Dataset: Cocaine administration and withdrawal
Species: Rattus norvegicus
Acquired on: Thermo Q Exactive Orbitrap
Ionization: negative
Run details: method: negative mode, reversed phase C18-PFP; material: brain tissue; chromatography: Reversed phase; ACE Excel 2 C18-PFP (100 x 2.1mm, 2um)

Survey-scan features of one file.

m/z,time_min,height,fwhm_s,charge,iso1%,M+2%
464.2,1.65,5.8e3,5,1,40,-
650.2,1.65,5.6e3,2,-,-,-
269.1,1.66,9.6e3,2,-,-,-
955.4,1.66,9.0e3,3,1,65,-
175.1,1.66,6.9e3,4,-,-,-
242.0,1.66,6.9e3,4,-,-,-
466.2,1.66,6.1e3,5,-,-,-
176.1,1.67,2.0e4,3,1,17,-
266.1,1.67,1.3e4,2,-,-,-
520.0,1.67,7.4e3,1,1,37,-
160.0,1.68,3.0e4,2,-,-,-
475.2,1.68,2.5e4,2,1,21,16
259.1,1.68,1.9e4,2,1,16,14
227.1,1.68,1.0e4,2,-,-,-
500.3,1.68,7.5e3,2,-,-,-
350.2,1.68,5.5e3,2,-,-,-
400.2,1.68,2.7e4,2,1,23,8
467.0,1.68,1.1e4,2,-,-,-
635.3,1.68,1.1e4,2,1,46,-
263.2,1.68,7.4e3,3,-,-,-
384.2,1.68,6.6e3,2,-,-,-
738.9,1.69,2.9e4,2,1,38,10
314.1,1.69,1.9e4,3,-,-,-
761.1,1.69,1.3e4,2,1,36,-
229.1,1.69,1.0e4,2,-,-,-
239.2,1.69,6.2e3,2,-,-,-
395.2,1.70,8.9e3,4,-,-,-
454.2,1.70,6.9e3,3,-,-,-
281.2,1.70,6.5e3,6,-,-,-
257.1,1.71,1.7e4,2,-,-,-
447.2,1.71,1.0e4,2,-,-,-
238.2,1.71,6.2e3,2,-,-,-
125.1,1.71,6.2e3,1,-,-,-
499.2,1.71,5.9e3,2,-,-,-
258.1,1.71,3.1e4,2,-,-,-
121.0,1.71,1.3e4,3,1,13,-
876.1,1.71,6.3e3,5,1,52,-
400.2,1.72,2.0e4,2,1,33,-
288.1,1.72,1.1e4,2,-,-,-
549.1,1.72,5.9e3,3,-,-,-
